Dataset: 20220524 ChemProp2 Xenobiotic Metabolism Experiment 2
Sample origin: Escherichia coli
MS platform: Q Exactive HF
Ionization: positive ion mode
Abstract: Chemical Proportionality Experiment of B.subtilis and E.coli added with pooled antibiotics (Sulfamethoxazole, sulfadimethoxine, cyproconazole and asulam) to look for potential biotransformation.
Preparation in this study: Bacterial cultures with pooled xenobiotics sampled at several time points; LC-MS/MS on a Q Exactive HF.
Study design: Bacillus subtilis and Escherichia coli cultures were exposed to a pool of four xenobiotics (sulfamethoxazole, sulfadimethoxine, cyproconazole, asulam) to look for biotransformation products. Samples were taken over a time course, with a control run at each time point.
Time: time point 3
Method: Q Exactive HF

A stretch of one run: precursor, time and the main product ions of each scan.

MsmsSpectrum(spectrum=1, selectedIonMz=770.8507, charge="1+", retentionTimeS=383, peak_mz=[90.9771,158.9640,199.1689,218.2325,218.2604,226.9515,303.3105,362.9242], abundance=[71,60,7,18,31,100,5,14])

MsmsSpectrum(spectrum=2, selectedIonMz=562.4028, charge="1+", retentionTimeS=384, peak_mz=[57.0706,74.0970,101.1352,199.9344,217.9279,218.1504,303.3252,373.4538,429.6785,456.2239,507.2092,562.3967], abundance=[10,100,4,5,60,5,7,5,5,5,5,8])

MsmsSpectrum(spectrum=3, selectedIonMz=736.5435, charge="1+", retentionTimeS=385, peak_mz=[57.0705,74.0970,84.9085,138.1321,157.1550,167.9791,185.9886,303.3318,326.1266,350.8983,372.1419,383.1426,439.2097,495.2653], abundance=[13,100,6,6,5,6,5,6,5,5,5,6,6,10])

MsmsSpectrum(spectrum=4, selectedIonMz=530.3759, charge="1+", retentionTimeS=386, peak_mz=[57.0706,74.0970,90.9767,218.9104,345.1616,401.2225], abundance=[12,100,5,14,13,31])

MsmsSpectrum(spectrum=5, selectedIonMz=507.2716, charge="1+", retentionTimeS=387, peak_mz=[81.8845,114.1390,218.8088,260.7109,303.3163,507.2711], abundance=[3,4,4,4,4,100])

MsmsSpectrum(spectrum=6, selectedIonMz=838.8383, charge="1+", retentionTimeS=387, peak_mz=[90.9770,158.9642,200.1189,226.9512,303.3214,362.9224,430.9106,559.4568,720.3676], abundance=[43,39,4,100,9,18,6,4,6])

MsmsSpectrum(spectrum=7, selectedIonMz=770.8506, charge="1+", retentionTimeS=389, peak_mz=[90.9770,158.9641,226.9263,226.9513,303.3178,362.9261], abundance=[63,64,5,100,5,10])

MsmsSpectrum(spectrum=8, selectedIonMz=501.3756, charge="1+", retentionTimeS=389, peak_mz=[90.9772,94.4782,100.1475,114.2230,148.6403,222.4005,222.4254,270.7374,423.6115,501.3786], abundance=[16,6,6,6,6,14,11,6,8,100])

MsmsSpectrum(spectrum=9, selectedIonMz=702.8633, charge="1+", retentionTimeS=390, peak_mz=[90.9771,158.9641,224.8948,226.9512,362.9263], abundance=[71,62,6,100,5])

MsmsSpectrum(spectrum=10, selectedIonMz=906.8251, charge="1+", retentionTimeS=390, peak_mz=[90.9770,158.9641,224.8808,224.9035,226.9513,294.9385,337.1588,362.7715,362.9243,428.1924,430.9149], abundance=[47,47,7,7,100,5,4,5,17,5,7])

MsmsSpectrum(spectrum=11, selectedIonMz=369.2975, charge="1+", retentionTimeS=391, peak_mz=[54.0182,65.0432,96.9218,97.1338,224.8842,324.3244,369.2968], abundance=[5,5,9,6,13,16,100])

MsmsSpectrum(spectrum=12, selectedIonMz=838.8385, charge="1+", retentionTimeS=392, peak_mz=[90.9770,158.9638,226.9513,294.9380,303.3267,362.9247,609.0831], abundance=[54,64,100,7,12,16,4])

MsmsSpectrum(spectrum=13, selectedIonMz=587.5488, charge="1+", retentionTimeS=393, peak_mz=[53.0759,73.0823,155.0694,222.0572,303.3323,528.1597,587.5478], abundance=[6,5,6,7,12,6,100])

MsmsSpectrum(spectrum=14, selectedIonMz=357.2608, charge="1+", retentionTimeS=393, peak_mz=[61.8863,84.0657,84.9503,93.0607,113.0055,303.3211,357.2603], abundance=[3,3,3,3,3,4,100])

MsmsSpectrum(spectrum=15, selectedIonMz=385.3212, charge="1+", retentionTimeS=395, peak_mz=[57.0705,67.9825,143.0597,144.0676,161.0709,223.1900,224.8860,269.1720,283.2763,343.6987], abundance=[34,17,62,69,100,20,60,18,19,23])

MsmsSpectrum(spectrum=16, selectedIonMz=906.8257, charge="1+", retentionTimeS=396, peak_mz=[90.9769,158.9642,217.9289,226.9513,290.9945,303.3220,362.9261,430.9132], abundance=[37,41,47,100,4,6,18,7])

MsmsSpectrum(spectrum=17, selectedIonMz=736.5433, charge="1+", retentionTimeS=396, peak_mz=[57.0706,74.0970,439.2012,495.2669,551.3293], abundance=[14,100,7,11,4])

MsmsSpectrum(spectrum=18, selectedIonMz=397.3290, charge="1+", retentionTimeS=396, peak_mz=[67.9765,105.0700,134.1501,397.3299], abundance=[4,23,5,100])

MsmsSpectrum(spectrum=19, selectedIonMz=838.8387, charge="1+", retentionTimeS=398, peak_mz=[90.9771,158.9640,226.9515,294.9392,362.9256,430.9153], abundance=[44,51,100,6,19,7])

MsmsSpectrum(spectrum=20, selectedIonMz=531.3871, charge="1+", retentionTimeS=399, peak_mz=[67.4336,69.2202,70.6846,72.7794,102.3188,212.2734,217.7234,303.3265,531.3862], abundance=[6,5,5,5,6,5,79,13,100])

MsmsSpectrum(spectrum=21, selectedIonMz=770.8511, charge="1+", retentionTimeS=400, peak_mz=[90.9771,158.9639,226.9512,294.9385,362.9263], abundance=[67,65,100,6,6])

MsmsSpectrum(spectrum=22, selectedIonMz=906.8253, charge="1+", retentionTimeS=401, peak_mz=[90.9771,158.9641,219.1502,219.1764,226.9261,226.9511,226.9762,303.0441,303.3232,362.9259,430.9127], abundance=[39,47,11,25,7,100,5,5,5,27,9])

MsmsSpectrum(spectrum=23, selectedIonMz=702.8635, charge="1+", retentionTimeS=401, peak_mz=[90.9771,158.9641,226.9514], abundance=[67,61,100])

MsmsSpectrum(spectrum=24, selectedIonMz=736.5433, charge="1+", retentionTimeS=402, peak_mz=[57.0705,74.0970,383.1392,439.2023,495.2635,551.3278], abundance=[12,100,4,6,8,5])

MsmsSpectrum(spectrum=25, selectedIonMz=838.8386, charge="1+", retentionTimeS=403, peak_mz=[90.9770,158.9641,226.9514,294.9396,303.3321,362.9254], abundance=[50,49,100,4,8,22])

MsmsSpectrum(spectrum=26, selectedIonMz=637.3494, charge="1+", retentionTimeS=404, peak_mz=[90.9768,156.1215,303.3269,489.2615,637.3489], abundance=[6,3,9,4,100])

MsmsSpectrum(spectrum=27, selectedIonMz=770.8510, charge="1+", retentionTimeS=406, peak_mz=[90.9771,158.9639,219.0722,226.9511,362.9268], abundance=[62,54,16,100,12])

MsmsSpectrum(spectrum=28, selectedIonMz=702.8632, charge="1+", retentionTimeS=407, peak_mz=[86.0966,90.9771,158.9640,226.9513,362.9247], abundance=[5,77,71,100,6])

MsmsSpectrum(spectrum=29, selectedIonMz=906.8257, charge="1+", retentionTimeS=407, peak_mz=[90.9771,158.9639,201.0900,226.9513,303.3319,353.9239,358.7191,362.9275,430.9107], abundance=[47,53,4,100,10,4,4,20,4])

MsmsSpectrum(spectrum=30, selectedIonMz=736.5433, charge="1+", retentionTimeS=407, peak_mz=[57.0707,74.0970,219.9241,219.9502,226.9517,383.1396,439.2026,495.2614,607.3978], abundance=[16,100,5,21,7,5,7,13,5])

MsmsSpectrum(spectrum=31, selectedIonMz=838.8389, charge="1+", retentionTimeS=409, peak_mz=[90.9771,158.9641,226.9514,294.9396,362.9270], abundance=[50,46,100,4,19])

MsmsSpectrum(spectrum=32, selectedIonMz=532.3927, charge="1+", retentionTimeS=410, peak_mz=[57.0705,65.0019,74.0970,81.9784,303.3090,303.3464,351.1427], abundance=[12,5,100,5,10,8,5])

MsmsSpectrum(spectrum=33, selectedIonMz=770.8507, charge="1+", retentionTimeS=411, peak_mz=[90.9771,158.9641,219.0764,226.9514,294.9377,362.9259], abundance=[67,55,20,100,5,9])

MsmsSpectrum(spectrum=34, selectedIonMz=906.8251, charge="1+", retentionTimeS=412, peak_mz=[90.9771,158.9641,218.8929,226.9514,362.9257,430.9127], abundance=[46,51,31,100,22,10])

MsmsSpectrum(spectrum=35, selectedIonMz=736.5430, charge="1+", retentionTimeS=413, peak_mz=[57.0707,74.0970,303.3313,327.0760,383.1375,439.1990,495.2631,551.3249], abundance=[17,100,5,5,5,7,11,5])

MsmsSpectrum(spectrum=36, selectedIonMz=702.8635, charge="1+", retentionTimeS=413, peak_mz=[74.0969,90.9771,158.9639,219.7698,226.9514,362.9275], abundance=[5,66,62,12,100,4])

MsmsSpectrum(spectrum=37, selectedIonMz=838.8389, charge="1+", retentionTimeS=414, peak_mz=[90.9771,158.9640,226.9514,303.3301,362.9269,430.9119], abundance=[43,48,100,5,18,6])

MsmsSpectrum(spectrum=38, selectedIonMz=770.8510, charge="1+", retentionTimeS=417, peak_mz=[90.9771,158.9639,226.9513,294.9378,303.3217,362.9245], abundance=[61,59,100,4,5,9])

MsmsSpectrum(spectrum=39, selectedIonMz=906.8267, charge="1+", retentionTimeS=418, peak_mz=[90.9771,158.9638,226.9263,226.9513,303.3265,362.9266,430.9099], abundance=[45,46,5,100,6,19,7])

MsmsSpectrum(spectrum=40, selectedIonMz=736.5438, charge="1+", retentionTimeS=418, peak_mz=[57.0705,74.0970,303.3142,439.2035,495.2660], abundance=[14,100,5,6,13])

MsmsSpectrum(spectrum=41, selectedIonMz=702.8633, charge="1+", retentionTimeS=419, peak_mz=[90.9771,158.9640,226.9512,303.3303,362.9237], abundance=[79,62,100,5,5])

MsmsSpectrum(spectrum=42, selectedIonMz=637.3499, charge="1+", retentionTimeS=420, peak_mz=[90.9771,121.8704,162.9984,212.2216,303.3178,489.2581,637.3488], abundance=[6,5,5,6,14,14,100])

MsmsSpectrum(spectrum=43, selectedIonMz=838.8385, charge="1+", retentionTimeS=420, peak_mz=[90.9770,158.9641,226.9264,226.9513,226.9764,362.9259], abundance=[49,53,5,100,5,14])

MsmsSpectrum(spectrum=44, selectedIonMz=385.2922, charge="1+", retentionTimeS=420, peak_mz=[51.1179,58.4879,68.3185,79.5442,83.1473,217.6012,217.6290,233.0423,303.3271,385.2920], abundance=[5,5,7,6,5,39,38,6,12,100])

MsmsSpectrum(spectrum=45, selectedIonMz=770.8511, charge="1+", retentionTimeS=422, peak_mz=[90.9771,158.9641,219.7457,226.9514,362.9254], abundance=[61,56,5,100,10])

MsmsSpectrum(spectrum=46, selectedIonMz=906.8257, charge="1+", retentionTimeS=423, peak_mz=[90.9771,158.9642,226.9515,303.3169,362.9267,430.9122], abundance=[51,50,100,5,24,8])

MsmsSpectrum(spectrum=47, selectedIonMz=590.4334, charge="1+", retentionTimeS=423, peak_mz=[57.0705,74.0970,102.8655,251.0457,303.3234,307.1095,363.1733,419.2352,543.0748,590.4252], abundance=[15,100,5,8,15,11,8,10,6,9])

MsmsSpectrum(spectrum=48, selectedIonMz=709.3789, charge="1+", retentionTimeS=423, peak_mz=[57.0706,64.0428,119.0210,137.9104,331.1443,387.2110,471.1526,480.9504,487.1817,557.5089,637.2795,653.3134,693.3508,709.3784], abundance=[4,3,3,3,6,4,8,5,10,4,4,5,28,100])

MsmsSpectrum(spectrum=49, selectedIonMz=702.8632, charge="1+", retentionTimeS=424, peak_mz=[90.9770,158.9640,226.9513,362.9252], abundance=[67,62,100,5])

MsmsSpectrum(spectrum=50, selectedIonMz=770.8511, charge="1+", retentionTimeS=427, peak_mz=[90.9771,158.9641,224.8754,226.9514,294.9384,362.9270], abundance=[58,48,5,100,6,11])

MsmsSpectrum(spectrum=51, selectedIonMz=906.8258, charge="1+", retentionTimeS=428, peak_mz=[90.9771,158.9641,226.9265,226.9514,294.9366,303.3292,362.9266,430.9159], abundance=[39,54,5,100,4,8,18,7])

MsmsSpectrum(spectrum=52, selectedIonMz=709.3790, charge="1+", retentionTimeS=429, peak_mz=[57.0705,137.0302,331.1454,333.0681,373.1236,471.1510,487.1809,632.2201,637.2833,693.3497,709.3800], abundance=[3,3,5,5,4,9,9,3,5,30,100])

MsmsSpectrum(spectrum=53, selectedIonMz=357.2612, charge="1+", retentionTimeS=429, peak_mz=[62.6699,213.4971,218.4580,218.4846,303.3189,357.2610], abundance=[3,3,12,17,5,100])

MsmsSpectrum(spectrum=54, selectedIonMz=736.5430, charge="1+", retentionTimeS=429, peak_mz=[57.0705,74.0970,303.3421,383.1419,439.2021,495.2619,551.3239,607.3871], abundance=[15,100,9,5,7,11,6,5])

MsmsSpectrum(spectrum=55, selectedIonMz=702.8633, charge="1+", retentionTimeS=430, peak_mz=[90.9771,158.9640,226.9513,362.9236], abundance=[71,59,100,5])

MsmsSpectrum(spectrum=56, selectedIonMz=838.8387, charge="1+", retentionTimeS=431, peak_mz=[90.9770,158.9641,226.9513,294.9375,303.3431,362.9265,430.9119], abundance=[47,51,100,5,6,17,5])

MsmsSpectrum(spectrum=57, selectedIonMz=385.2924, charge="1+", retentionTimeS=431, peak_mz=[69.0704,219.0589,219.0862,385.2922], abundance=[8,18,23,100])

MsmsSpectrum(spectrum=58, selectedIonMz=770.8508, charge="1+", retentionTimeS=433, peak_mz=[90.9771,158.9640,217.9934,218.0204,226.9513,362.9257], abundance=[60,61,13,6,100,10])

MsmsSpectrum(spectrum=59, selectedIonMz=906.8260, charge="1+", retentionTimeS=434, peak_mz=[90.9770,158.9641,226.9514,294.9393,303.3404,362.9255,430.9123], abundance=[42,44,100,5,7,18,10])

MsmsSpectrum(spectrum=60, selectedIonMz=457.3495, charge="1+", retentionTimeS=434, peak_mz=[83.9613,123.8366,184.8881,224.8785,252.8087,252.8753,293.7814,457.3511], abundance=[4,4,10,12,5,5,4,100])

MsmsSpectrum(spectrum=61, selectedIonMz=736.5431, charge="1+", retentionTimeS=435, peak_mz=[57.0706,74.0970,220.1476,220.1737,439.2005,495.2650,551.3248,607.3877], abundance=[13,100,10,4,5,11,6,5])

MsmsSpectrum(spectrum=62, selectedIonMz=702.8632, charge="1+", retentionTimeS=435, peak_mz=[90.9771,158.9641,226.9514,362.9257], abundance=[72,61,100,4])

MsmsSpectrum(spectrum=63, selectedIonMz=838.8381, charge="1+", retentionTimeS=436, peak_mz=[90.9771,158.9640,226.9514,294.9382,303.3397,362.9263,430.9129], abundance=[43,55,100,6,6,17,6])

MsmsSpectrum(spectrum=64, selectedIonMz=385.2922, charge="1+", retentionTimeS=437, peak_mz=[153.8728,193.0974,224.8715,224.8935,229.8530,385.2931], abundance=[7,6,10,13,6,100])

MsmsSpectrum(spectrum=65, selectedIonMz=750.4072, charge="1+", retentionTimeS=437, peak_mz=[80.9482,90.9772,158.9644,216.9231,226.9506,303.3156,331.1465,333.0686,471.1485,653.3212,693.3496,709.3796,720.5508,750.4073], abundance=[11,9,4,15,13,9,4,4,5,6,24,100,5,5])

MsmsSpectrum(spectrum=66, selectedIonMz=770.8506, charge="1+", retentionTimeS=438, peak_mz=[90.9771,158.9640,226.9514,362.9254], abundance=[69,58,100,9])

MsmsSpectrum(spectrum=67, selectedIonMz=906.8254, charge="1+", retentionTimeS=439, peak_mz=[90.9770,158.9641,226.9513,294.9388,303.3359,362.9267,430.9126], abundance=[45,46,100,5,5,22,9])

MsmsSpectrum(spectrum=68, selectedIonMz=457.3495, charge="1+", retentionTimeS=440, peak_mz=[78.9277,95.9536,100.1336,184.8882,303.3380,457.3513], abundance=[5,5,5,10,7,100])

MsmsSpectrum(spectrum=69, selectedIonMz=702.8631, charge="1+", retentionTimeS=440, peak_mz=[90.9770,158.9640,226.9512,303.3206,362.9266], abundance=[70,65,100,6,6])

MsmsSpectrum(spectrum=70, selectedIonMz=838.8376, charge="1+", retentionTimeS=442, peak_mz=[90.9770,158.9641,226.9513,294.9380,362.9254,430.9128], abundance=[43,42,100,5,17,5])

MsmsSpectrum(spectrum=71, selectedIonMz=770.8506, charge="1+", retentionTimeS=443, peak_mz=[90.9771,158.9640,226.9513,294.9379,362.9263], abundance=[58,56,100,5,9])

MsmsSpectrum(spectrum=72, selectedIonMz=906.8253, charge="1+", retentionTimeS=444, peak_mz=[90.9771,158.9641,226.9512,294.9380,303.3351,362.9260,430.9134], abundance=[43,48,100,6,6,20,9])

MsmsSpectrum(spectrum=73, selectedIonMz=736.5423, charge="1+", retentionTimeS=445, peak_mz=[57.0705,74.0970,303.3382,383.1374,439.2018,495.2644,721.1173], abundance=[15,100,6,4,6,10,4])

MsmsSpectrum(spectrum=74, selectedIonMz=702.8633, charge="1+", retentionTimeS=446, peak_mz=[90.9771,158.9640,226.9513,303.3142,362.9263], abundance=[76,68,100,4,6])
